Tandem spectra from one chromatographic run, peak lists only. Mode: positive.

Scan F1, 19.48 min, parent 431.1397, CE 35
137.002: 1000
370.368: 49
413.124: 45
395.123: 41
374.854: 39
414.037: 34
422.397: 33
405.115: 32
297.184: 29
421.655: 24

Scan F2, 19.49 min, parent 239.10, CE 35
222.119: 1000
136.018: 745
229.970: 43
176.094: 22

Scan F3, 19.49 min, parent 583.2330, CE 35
239.067: 1000
565.012: 122
401.093: 98
421.185: 97
222.091: 89
462.492: 85
484.751: 59
341.154: 45
541.996: 42
537.149: 40

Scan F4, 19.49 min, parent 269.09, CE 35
136.979: 1000
251.253: 88
260.819: 38
170.094: 24

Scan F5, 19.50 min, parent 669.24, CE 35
632.849: 1000
651.144: 879
657.962: 482
571.096: 325
518.051: 298
499.953: 227
323.923: 212
631.193: 208
345.261: 187
550.105: 173

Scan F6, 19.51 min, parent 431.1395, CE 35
137.002: 1000
374.855: 147
422.500: 115
412.341: 81
413.183: 75
373.410: 69
395.349: 59
407.499: 49
390.044: 47
235.199: 38

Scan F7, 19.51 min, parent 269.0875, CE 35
136.902: 1000
251.101: 53

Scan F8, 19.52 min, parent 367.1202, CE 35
205.001: 1000

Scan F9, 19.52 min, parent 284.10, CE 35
151.924: 1000
168.947: 20

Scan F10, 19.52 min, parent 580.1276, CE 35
418.168: 1000
398.045: 196
253.990: 35
311.197: 35
295.972: 25
322.127: 20

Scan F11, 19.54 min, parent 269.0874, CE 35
136.943: 1000

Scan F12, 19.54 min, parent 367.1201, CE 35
205.028: 1000
358.274: 48
349.178: 45
205.979: 37
331.221: 26

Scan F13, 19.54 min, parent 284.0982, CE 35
151.946: 1000

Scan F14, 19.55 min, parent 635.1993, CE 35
367.235: 1000

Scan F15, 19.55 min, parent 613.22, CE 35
268.967: 1000
558.972: 350
367.407: 325
593.466: 316
605.547: 199
553.322: 187
490.880: 162
198.109: 157
532.991: 138
484.233: 116

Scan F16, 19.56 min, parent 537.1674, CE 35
268.990: 1000
401.145: 34
404.963: 30

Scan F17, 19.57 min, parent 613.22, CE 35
268.828: 1000
484.295: 757
582.158: 657
595.261: 512
466.353: 461
398.234: 299
530.596: 247
604.229: 220
599.861: 184
552.163: 176

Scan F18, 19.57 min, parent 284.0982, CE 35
151.971: 1000

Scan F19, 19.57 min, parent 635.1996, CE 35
367.210: 1000

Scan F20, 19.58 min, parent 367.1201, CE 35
205.088: 1000
361.052: 48
351.401: 32
358.000: 25
347.677: 21

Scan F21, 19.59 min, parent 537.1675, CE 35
268.907: 1000
401.076: 51

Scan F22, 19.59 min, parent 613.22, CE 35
269.102: 1000
355.239: 342
547.224: 237
548.034: 227
268.205: 157
538.367: 108
466.091: 78
567.170: 50
594.880: 37
480.893: 34

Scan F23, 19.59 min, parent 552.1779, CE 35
283.950: 1000
389.207: 67
489.384: 30

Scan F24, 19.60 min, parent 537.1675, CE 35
268.876: 1000
269.984: 660
467.456: 39
400.916: 31

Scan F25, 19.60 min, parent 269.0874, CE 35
138.012: 1000
136.924: 775
154.969: 150
251.920: 47
206.242: 39
111.126: 30
173.109: 24
204.985: 23
253.193: 21
227.288: 20

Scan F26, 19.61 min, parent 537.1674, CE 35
268.933: 1000
401.121: 48
404.833: 25

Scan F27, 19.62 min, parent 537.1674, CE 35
268.934: 1000
270.015: 744
517.172: 74
268.314: 72
402.054: 59
401.107: 20

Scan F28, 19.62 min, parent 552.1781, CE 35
284.053: 1000
389.250: 34

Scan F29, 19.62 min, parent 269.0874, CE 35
136.910: 1000
138.049: 990
155.046: 302
228.252: 81
173.135: 79
156.154: 68
253.244: 56
186.169: 25
129.982: 24

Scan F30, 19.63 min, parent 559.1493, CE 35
291.167: 1000

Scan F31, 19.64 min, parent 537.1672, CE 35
268.937: 1000
270.010: 188
401.184: 56
404.765: 26

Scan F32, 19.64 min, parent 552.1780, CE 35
283.993: 1000
389.296: 28

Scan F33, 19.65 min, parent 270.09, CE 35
137.994: 1000
136.976: 916

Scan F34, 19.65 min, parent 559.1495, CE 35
291.153: 1000
158.922: 25

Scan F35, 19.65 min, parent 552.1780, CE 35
284.003: 1000
285.086: 925
332.771: 48
508.402: 42
417.250: 34
517.238: 31
291.937: 28
462.289: 26
182.791: 24
368.042: 24

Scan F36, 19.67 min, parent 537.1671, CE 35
271.037: 1000
269.953: 757
268.986: 609
503.160: 110
406.437: 79
404.725: 64
426.430: 56
423.286: 51
401.419: 37
521.399: 32

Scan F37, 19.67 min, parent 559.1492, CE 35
291.066: 1000
158.982: 21

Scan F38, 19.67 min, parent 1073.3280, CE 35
958.565: 1000
818.185: 400
1015.589: 299
790.862: 158

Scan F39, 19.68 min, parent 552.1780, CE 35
283.958: 1000
285.038: 642
520.506: 45
495.985: 39
525.643: 38
440.163: 34
389.923: 29
433.045: 24

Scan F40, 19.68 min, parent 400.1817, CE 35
132.076: 1000
268.986: 557
387.964: 116
383.063: 44
330.228: 30
285.884: 24

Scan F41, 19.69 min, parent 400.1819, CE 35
131.964: 1000
268.871: 634
382.750: 373
363.861: 123
128.993: 105
392.021: 81
136.897: 78
323.386: 52
341.668: 24

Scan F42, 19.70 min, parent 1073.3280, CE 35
637.548: 1000

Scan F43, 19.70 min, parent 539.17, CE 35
270.888: 1000
270.048: 921
269.015: 833
530.179: 90
403.215: 82
502.894: 39

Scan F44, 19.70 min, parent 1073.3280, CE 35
1047.952: 1000
892.919: 517
850.902: 497
1052.868: 402

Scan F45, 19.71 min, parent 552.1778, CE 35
283.945: 1000
285.089: 792
488.358: 187
303.119: 108
437.411: 82
434.846: 42
541.039: 41
249.153: 27
534.201: 24

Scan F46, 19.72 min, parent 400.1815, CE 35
268.919: 1000
131.911: 803
391.985: 297
136.929: 138
383.292: 87
267.256: 44
284.179: 31
359.206: 26
357.284: 21

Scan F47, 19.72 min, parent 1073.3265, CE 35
823.101: 1000
1017.999: 584

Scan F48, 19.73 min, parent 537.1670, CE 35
268.873: 1000
269.962: 758
270.987: 723
406.816: 91
285.286: 54
521.461: 42
402.867: 36
404.756: 34
531.158: 24

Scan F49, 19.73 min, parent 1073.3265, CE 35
945.473: 1000

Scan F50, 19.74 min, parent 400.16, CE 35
132.042: 1000
268.885: 609
382.344: 246
353.998: 73
341.377: 70
137.059: 68
242.108: 56
326.657: 47
283.216: 27
253.167: 22

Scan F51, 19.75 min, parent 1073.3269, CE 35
567.334: 1000
725.070: 372
711.124: 336
1070.921: 264

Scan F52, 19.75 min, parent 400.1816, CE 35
270.032: 1000
268.868: 842
132.126: 397
136.875: 131
326.288: 102
301.274: 71
245.083: 59
359.715: 54
303.104: 46
391.692: 44

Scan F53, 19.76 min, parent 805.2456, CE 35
600.280: 1000
770.383: 823
622.860: 726
786.778: 595
406.136: 501
704.521: 463
507.915: 403
673.117: 254
669.980: 230

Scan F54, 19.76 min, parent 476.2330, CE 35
183.002: 1000
345.115: 272
164.809: 94
146.907: 78

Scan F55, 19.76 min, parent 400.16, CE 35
132.013: 1000
268.975: 855
383.294: 727
307.836: 449
357.265: 245
382.667: 229
375.300: 96
283.278: 86

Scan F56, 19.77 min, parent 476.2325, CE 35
182.908: 1000
344.866: 225
165.018: 86
146.919: 34
344.100: 29

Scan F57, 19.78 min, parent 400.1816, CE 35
269.999: 1000
269.011: 682
132.014: 265
336.087: 194
136.971: 107
370.874: 34
137.966: 28
360.166: 25

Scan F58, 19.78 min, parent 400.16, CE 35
268.911: 1000
132.082: 502
137.016: 67
285.944: 34
211.199: 24

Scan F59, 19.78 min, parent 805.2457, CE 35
748.044: 1000
554.831: 767
622.471: 388
457.887: 231
787.659: 99

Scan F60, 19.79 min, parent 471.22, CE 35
268.968: 1000
136.957: 167
388.435: 38
203.208: 21

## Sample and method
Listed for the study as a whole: food metagenome, blank sample
Instrument: LTQ-FT (Thermo Fisher Scientific)
Sample: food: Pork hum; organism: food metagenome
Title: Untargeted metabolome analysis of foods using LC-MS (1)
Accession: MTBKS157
